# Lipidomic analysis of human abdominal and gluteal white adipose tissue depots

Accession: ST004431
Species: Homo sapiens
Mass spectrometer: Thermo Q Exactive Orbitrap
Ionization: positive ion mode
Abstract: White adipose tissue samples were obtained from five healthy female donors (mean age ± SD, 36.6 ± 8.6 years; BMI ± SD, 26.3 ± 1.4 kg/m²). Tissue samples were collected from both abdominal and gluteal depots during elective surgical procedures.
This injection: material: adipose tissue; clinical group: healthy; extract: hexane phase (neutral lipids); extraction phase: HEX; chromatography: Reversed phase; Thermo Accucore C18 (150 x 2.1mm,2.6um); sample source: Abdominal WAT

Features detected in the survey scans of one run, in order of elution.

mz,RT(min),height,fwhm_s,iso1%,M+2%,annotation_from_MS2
300.2020,0.80,1.2e7,11,-,-,C12H26O7 [M+NH4]+
283.1755,0.80,1.2e7,11,-,-,
257.1628,0.80,1.0e7,8,15,-,
344.2281,0.80,8.0e6,11,-,-,C14H30O8 [M+NH4]+
388.2545,0.80,3.9e6,11,-,-,
432.2810,0.80,2.1e6,11,-,-,
327.2016,0.80,1.9e6,11,-,-,C14H30O8 [M+H]+
261.1121,0.80,1.9e6,13,-,-,
332.1682,0.85,6.0e6,8,12,-,
264.1445,0.85,3.6e6,8,-,-,C11H22NO6+
328.1969,0.85,3.3e6,11,-,-,
272.1107,0.85,2.6e6,8,-,-,
251.1857,0.89,3.9e6,11,13,-,
274.2744,1.02,5.2e7,11,18,1,
508.3854,1.02,4.3e6,11,31,-,
552.4116,1.02,4.3e6,11,29,6,
596.4378,1.02,3.8e6,11,36,7,
640.4640,1.02,3.2e6,11,-,-,
464.3590,1.02,3.2e6,11,26,-,
272.2589,1.02,3.0e6,11,17,-,C16H34NO2+
290.2693,1.02,2.5e6,11,-,-,C16H36NO3+
420.3326,1.02,2.1e6,11,22,-,
302.3057,1.02,2.1e6,8,-,-,
406.2806,1.07,2.7e6,16,21,-,C20H40NO7+
320.2072,1.42,5.0e6,11,-,-,C15H30NO6+
294.2068,1.46,6.5e7,11,18,2,C17H28NO3+
322.2379,1.46,3.2e7,11,21,-,
277.1802,1.46,7.7e6,11,16,-,C17H25O3+
315.1360,1.46,2.7e6,11,18,7,
308.2223,1.46,2.4e6,11,23,-,
299.1619,1.46,2.4e6,11,-,-,
267.1959,1.60,3.1e6,11,17,-,C16H27O3+
301.1414,1.82,5.2e6,11,17,-,
279.1595,1.82,3.0e6,11,17,-,C16H23O4+
399.2513,1.86,5.2e6,11,20,-,
546.4010,2.31,1.7e6,19,31,6,C29H56NO8+
502.3746,2.35,3.5e6,16,30,5,C27H52NO7+
458.3483,2.44,4.3e6,16,28,5,
414.3220,2.48,3.6e6,16,24,4,
343.2037,2.57,4.2e6,11,21,-,C18H32O4P+
